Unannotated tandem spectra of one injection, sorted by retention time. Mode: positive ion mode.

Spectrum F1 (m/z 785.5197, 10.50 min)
strong, >25% | 184.0734; 785.5142
weak, <25% | 597.4860; 575.5050; 598.4883; 599.5064; 185.0762; 603.5317; 601.5177; 183.0407; 576.5068

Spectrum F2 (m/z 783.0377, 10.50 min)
strong, >25% | 184.0734; 597.4899
weak, <25% | 575.5044; 598.4919; 576.5038; 599.4996; 185.0770; 183.0420; 263.2364

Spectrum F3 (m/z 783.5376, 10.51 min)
strong, >25% | 184.0730; 597.4896
weak, <25% | 598.4940; 575.5068; 599.5055; 601.5209; 576.5081; 87.0439; 185.0759; 125.0005

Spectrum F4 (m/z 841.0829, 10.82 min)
strong, >25% | 649.4150; 417.2447; 475.2906; 533.3285; 575.4988; 87.0458; 200.1222; 765.5049; 157.1224; 117.0908; 707.4552; 591.3713; 823.5459; 233.1714; 708.4564; 175.1335; 841.0778; 820.5529; 476.2915; 144.1002; 576.5099; 115.0744

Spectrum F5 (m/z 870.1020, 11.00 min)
strong, >25% | 475.2885; 765.5104; 823.5370; 591.3730; 417.2504; 707.4540; 533.3287; 649.4129; 117.0906; 870.0959; 175.1342; 258.1639; 115.0733; 206.1404; 203.1311; 233.1771; 476.2908; 592.3610; 166.0995; 200.1202; 341.1931; 157.1224

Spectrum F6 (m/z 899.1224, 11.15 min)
strong, >25% | 649.4149; 899.1223; 87.0445; 591.3718; 707.4598; 533.3337; 823.5434; 475.2850; 175.1307; 200.1237; 881.5836; 99.0833; 765.5032; 117.0910; 708.4604; 592.3622; 157.1209; 233.1744; 534.3379; 650.4139; 417.2410; 203.1264

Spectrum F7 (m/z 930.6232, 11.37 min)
strong, >25% | 930.6198
weak, <25% | 928.6440; 475.2849; 649.4111; 707.4442; 417.2456; 591.3655; 200.1238; 99.0807; 533.3278; 765.4935; 341.1968; 534.3282; 592.3763; 881.5889; 359.2046; 115.0770; 746.4811; 823.5370; 708.4574; 928.1437; 157.1198

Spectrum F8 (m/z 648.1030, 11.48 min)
strong, >25% | 648.1069
weak, <25% | 337.1038; 467.3084; 389.2538; 438.2866; 313.1990; 342.2139; 505.3441; 409.7630

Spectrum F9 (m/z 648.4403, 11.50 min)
strong, >25% | 648.4413
weak, <25% | 337.1060; 525.3500; 447.3036; 389.2477; 371.2389; 621.4246; 645.5786; 233.1733; 417.2517; 409.7691; 338.1065; 467.3068; 409.2710; 394.2474; 563.3787; 331.2079; 175.1304; 591.3698

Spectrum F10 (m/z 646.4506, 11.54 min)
strong, >25% | 337.1111; 467.3097; 621.4219; 644.5895; 563.3754; 409.2763; 389.2547; 447.2946; 505.3336; 632.0915; 475.2867; 487.3297; 481.8094; 233.1795; 175.1303; 115.9644

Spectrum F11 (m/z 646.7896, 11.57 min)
strong, >25% | 337.1072; 475.2857; 621.4062; 438.2909; 447.2975; 380.2469; 87.0439; 417.2500; 389.2541

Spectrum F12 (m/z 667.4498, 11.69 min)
strong, >25% | 667.4459
weak, <25% | 447.2892; 423.2696; 651.4236; 389.2453

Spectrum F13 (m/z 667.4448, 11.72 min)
strong, >25% | 667.4500
weak, <25% | 417.2497; 510.3323; 591.3748; 533.3288; 539.3450; 87.0404; 438.2890; 447.2946; 481.3089; 423.2618; 651.4374

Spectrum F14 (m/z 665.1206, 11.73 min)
strong, >25% | 409.2688; 467.3070; 417.2455; 157.1252; 452.7885; 663.4961; 475.2904; 87.0446; 481.8056; 438.2874; 291.2349; 663.4377; 554.8749; 510.3251; 447.2914; 452.2924; 652.1119; 661.4630; 651.4363

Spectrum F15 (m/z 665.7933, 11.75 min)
strong, >25% | 475.2955; 438.7899; 651.7811; 423.2718; 447.2935; 621.4231; 591.3806; 452.2872; 649.4182; 467.3117; 651.4340; 409.2668; 394.7541; 117.0909; 496.8221; 311.2928; 563.3712

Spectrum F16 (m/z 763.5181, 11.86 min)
strong, >25% | 101.0713
weak, <25% | 575.5057; 576.5101; 761.4465; 339.1577; 98.0731

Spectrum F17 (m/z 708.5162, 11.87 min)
strong, >25% | 551.3281; 607.3887; 663.4554; 495.2686; 664.4543; 608.3919; 552.3301
weak, <25% | 496.2700; 439.2061; 609.4019; 148.9946; 705.4678

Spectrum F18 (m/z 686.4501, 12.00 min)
strong, >25% | 686.4526
weak, <25% | 475.2916; 670.7856; 679.4614; 533.3336; 671.1107; 417.2510; 510.3260; 539.3467; 447.2994; 117.0884; 423.2571; 418.2578; 438.2950; 649.4088; 671.4460; 409.2641; 467.3018; 510.8211; 438.7889

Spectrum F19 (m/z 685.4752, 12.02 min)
strong, >25% | 679.4686; 649.4159; 533.3297; 475.2850; 683.4420; 394.2469; 452.2863; 671.1224; 157.1080; 539.3560; 380.2474; 670.7889; 117.0934; 621.4299; 417.2508

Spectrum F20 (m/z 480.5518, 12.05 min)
strong, >25% | 480.5498
weak, <25% | 254.2833

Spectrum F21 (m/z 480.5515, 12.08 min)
strong, >25% | 480.5513
weak, <25% | 480.4773

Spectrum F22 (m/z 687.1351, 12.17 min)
strong, >25% | 687.1397
weak, <25% | 685.4414; 680.4738; 496.3245

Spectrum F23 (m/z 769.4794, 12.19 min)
strong, >25% | 769.4755
weak, <25% | 325.2112; 489.2346; 195.0049; 767.4703; 467.2485; 465.2358; 468.2663; 493.2737; 627.5353

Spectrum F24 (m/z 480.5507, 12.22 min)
strong, >25% | 480.5503
weak, <25% | 242.2880

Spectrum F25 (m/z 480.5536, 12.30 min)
strong, >25% | 480.5517

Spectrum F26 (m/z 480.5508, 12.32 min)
strong, >25% | 480.5520
weak, <25% | 254.2867

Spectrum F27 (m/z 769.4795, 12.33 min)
strong, >25% | 769.4740
weak, <25% | 325.2091; 489.2357; 467.2567; 767.4604; 195.0066; 599.5082; 148.9958; 198.9767; 465.2398; 471.2825; 170.9801; 487.2012; 468.2545

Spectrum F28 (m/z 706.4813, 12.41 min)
strong, >25% | 706.4833
weak, <25% | 577.5058; 621.4111; 577.4734

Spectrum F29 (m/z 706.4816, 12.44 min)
strong, >25% | 706.4839
weak, <25% | 577.5050; 690.1144; 380.2325; 438.2931; 467.3080

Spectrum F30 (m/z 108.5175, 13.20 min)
strong, >25% | 99.9469; 57.9373; 101.9478; 72.9370; 96.0084
weak, <25% | 97.0104

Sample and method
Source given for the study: food metagenome
MS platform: maXis
Study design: Untargeted metabolomics survey of many fruits, vegetables and herbs as part of the Global FoodOmics project. Each food item is extracted with ethanol and profiled by LC-MS/MS, with solvent blanks between samples.
Preparation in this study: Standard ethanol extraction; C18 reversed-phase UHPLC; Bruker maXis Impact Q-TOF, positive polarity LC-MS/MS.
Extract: ethanol
Method: C18 RP-UHPLC, positive mode LC-MS/MS, Bruker maXis Impact
Material: grapes
Project: GFOP - Food - Plate2 fruit vegetable
